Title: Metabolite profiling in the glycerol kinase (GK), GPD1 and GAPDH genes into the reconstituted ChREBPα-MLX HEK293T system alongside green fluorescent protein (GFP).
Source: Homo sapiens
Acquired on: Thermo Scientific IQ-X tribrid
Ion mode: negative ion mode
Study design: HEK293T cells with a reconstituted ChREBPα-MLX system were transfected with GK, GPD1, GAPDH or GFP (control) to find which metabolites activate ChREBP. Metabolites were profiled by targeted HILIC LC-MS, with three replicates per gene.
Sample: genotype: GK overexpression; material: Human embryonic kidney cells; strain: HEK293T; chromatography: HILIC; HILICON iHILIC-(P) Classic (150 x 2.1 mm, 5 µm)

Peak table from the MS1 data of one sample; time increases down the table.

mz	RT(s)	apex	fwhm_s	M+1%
243.087	373	1.5e4	13	-
142.087	373	1.5e4	13	-
140.035	373	1.4e4	12	-
187.042	373	1.4e4	10	-
184.061	373	1.3e4	16	-
288.778	374	2.1e5	16	-
110.899	374	1.6e5	16	-
193.013	374	1.4e5	7	-
178.051	374	1.3e5	16	-
209.066	374	1.3e5	9	-
94.925	374	1.1e5	13	-
114.031	374	1.0e5	9	-
133.052	374	9.3e4	18	-
85.029	374	9.3e4	9	-
170.833	374	7.7e4	9	-
205.052	374	7.3e4	9	-
168.836	374	6.6e4	7	-
115.040	374	6.1e4	18	-
204.087	374	5.3e4	9	-
195.010	374	4.9e4	6	-
99.045	374	4.1e4	12	-
317.099	374	4.1e4	6	-
73.029	374	4.1e4	16	-
172.830	374	3.8e4	9	-
140.010	374	3.7e4	6	-
103.040	374	3.6e4	16	-
114.902	374	3.5e4	16	-
159.066	374	3.4e4	10	-
212.023	374	3.2e4	6	-
99.926	374	2.8e4	13	-
170.997	374	2.7e4	27	-
217.046	374	2.6e4	10	-
700.189	374	2.5e4	12	-
158.034	374	2.4e4	7	-
138.020	374	2.4e4	10	-
270.812	374	2.3e4	9	-
153.030	374	2.1e4	13	-
145.025	374	1.9e4	18	-
204.056	374	1.9e4	7	-
80.965	374	1.9e4	15	-
103.015	374	1.7e4	12	-
202.083	374	1.7e4	10	-
164.035	374	1.5e4	12	-
283.264	374	1.5e4	16	-
295.096	374	1.5e4	15	-
162.041	374	1.4e4	16	-
185.082	374	1.4e4	19	-
172.061	374	1.3e4	16	-
166.051	374	1.3e4	15	-
241.145	374	1.3e4	15	-
169.062	374	1.3e4	9	-
283.030	375	2.0e5	9	-
118.992	375	1.9e5	13	-
259.130	375	1.2e5	9	11
197.093	375	9.3e4	10	-
231.081	375	7.6e4	7	-
109.077	375	7.2e4	9	-
319.006	375	6.6e4	9	-
361.007	375	5.7e4	15	22
282.033	375	5.1e4	10	-
72.943	375	5.1e4	19	-
145.051	375	4.4e4	18	-
205.083	375	4.3e4	9	-
246.109	375	3.3e4	10	-
192.066	375	3.3e4	15	-
302.066	375	3.0e4	30	-
112.015	375	2.8e4	16	-
150.023	375	2.7e4	6	-
240.088	375	2.6e4	9	-
422.178	375	2.3e4	10	-
84.009	375	2.2e4	19	-
321.003	375	2.2e4	10	-
147.049	375	2.1e4	24	-
144.970	375	2.0e4	7	-
195.976	375	2.0e4	7	-
269.088	375	1.9e4	12	-
318.010	375	1.7e4	9	-
116.025	375	1.6e4	13	-
100.004	375	1.5e4	19	-
138.860	375	1.5e4	15	-
144.992	375	1.3e4	9	-
210.931	377	1.5e5	7	-
128.892	377	9.9e4	10	-
130.889	377	9.1e4	15	-
158.082	377	6.5e4	16	-
140.976	377	4.8e4	17	-
142.973	377	4.8e4	17	-
132.886	377	4.6e4	10	-
288.909	377	3.0e4	15	-
153.067	377	2.4e4	7	-
201.124	377	2.3e4	10	-
168.989	377	1.8e4	30	-
378.152	377	1.3e4	7	-
171.077	378	1.3e5	9	-
323.079	378	9.2e4	9	-
312.999	378	6.1e4	7	-
78.959	378	6.1e4	7	-
286.912	378	6.0e4	17	-
84.045	378	5.7e4	7	-
232.925	378	4.8e4	18	-
163.840	378	3.7e4	10	-
172.958	378	3.5e4	20	-
165.837	378	3.4e4	11	-
132.946	378	3.3e4	9	-
72.993	378	3.0e4	19	-
322.083	378	2.3e4	9	-
112.989	378	2.1e4	6	-
362.103	378	1.6e4	6	-
96.977	378	1.5e4	22	-
268.901	378	1.5e4	12	-
275.054	378	1.4e4	9	-
145.062	380	9.8e4	16	-
228.099	380	6.5e4	8	-
70.946	380	5.6e4	17	-
123.949	380	2.1e4	15	-
302.136	380	1.7e4	6	-
279.053	381	5.8e4	6	-
239.003	381	5.0e4	8	-
232.094	381	3.2e4	15	-
291.066	381	1.7e4	17	-
278.056	381	1.4e4	6	-
238.007	381	1.3e4	8	-
132.030	383	4.0e4	22	-
307.114	383	1.8e4	9	-
376.082	384	3.0e4	9	-
242.114	384	1.7e4	9	-
784.149	386	1.2e5	6	32
283.068	386	3.9e4	8	-
201.088	386	2.8e4	9	-
89.970	386	2.6e4	17	-
455.097	386	2.0e4	6	-
162.041	386	1.8e4	8	-
87.973	387	2.9e4	15	-
198.954	387	2.1e4	14	-
348.087	389	1.9e5	6	-
342.119	389	1.7e5	6	16
277.032	389	7.7e4	6	-
175.072	389	7.3e4	6	-
360.087	389	6.8e4	8	-
181.029	389	5.3e4	6	-
290.088	389	5.2e4	8	-
233.078	389	4.1e4	5	-
233.042	389	3.7e4	6	-
449.189	389	3.7e4	6	-
220.082	389	2.8e4	6	-
202.072	389	2.1e4	8	-
252.055	391	2.0e5	6	-
144.030	391	1.7e5	6	-
216.043	391	1.7e5	6	-
173.082	391	1.6e5	6	-
75.009	391	1.6e5	12	-
172.098	391	1.5e5	18	-
161.057	391	1.3e5	5	-
263.071	391	1.2e5	6	8
408.162	391	1.2e5	8	18
152.996	391	1.1e5	6	-
293.081	391	1.1e5	6	-
187.109	391	1.0e5	8	-
128.040	391	8.6e4	8	-
78.959	391	8.5e4	6	-
253.999	391	8.4e4	6	7
216.088	391	8.3e4	18	12
282.109	391	6.9e4	8	-
129.019	391	6.8e4	13	-
144.066	391	6.1e4	8	-
207.068	391	5.5e4	8	-
201.077	391	5.1e4	8	-
231.098	391	4.7e4	6	-
96.082	391	4.6e4	4	-
187.061	391	4.5e4	8	-
84.045	391	4.4e4	6	-
188.067	391	4.4e4	6	-
123.056	391	3.4e4	12	-
83.014	391	3.4e4	9	-
128.032	391	3.3e4	4	-
157.025	391	3.3e4	27	-
115.004	391	3.1e4	11	-
170.833	391	3.0e4	6	-
189.077	391	2.9e4	21	-
277.086	391	2.6e4	6	-
170.082	391	2.4e4	8	-
284.049	391	2.4e4	7	-
72.993	391	2.2e4	14	-
184.061	391	2.0e4	10	-
89.030	391	1.9e4	12	-
174.077	391	1.9e4	8	-
171.066	391	1.9e4	24	-
110.097	391	1.9e4	5	-
128.042	391	1.8e4	18	-
199.061	391	1.7e4	7	-
167.836	391	1.6e4	5	-
231.087	391	1.6e4	8	-
185.093	391	1.6e4	5	-
332.092	391	1.5e4	6	-
213.088	391	1.5e4	7	-
315.119	391	1.4e4	6	-
134.061	391	1.3e4	12	-
359.092	391	1.3e4	6	-
141.031	391	1.3e4	5	-
199.054	391	1.3e4	6	-
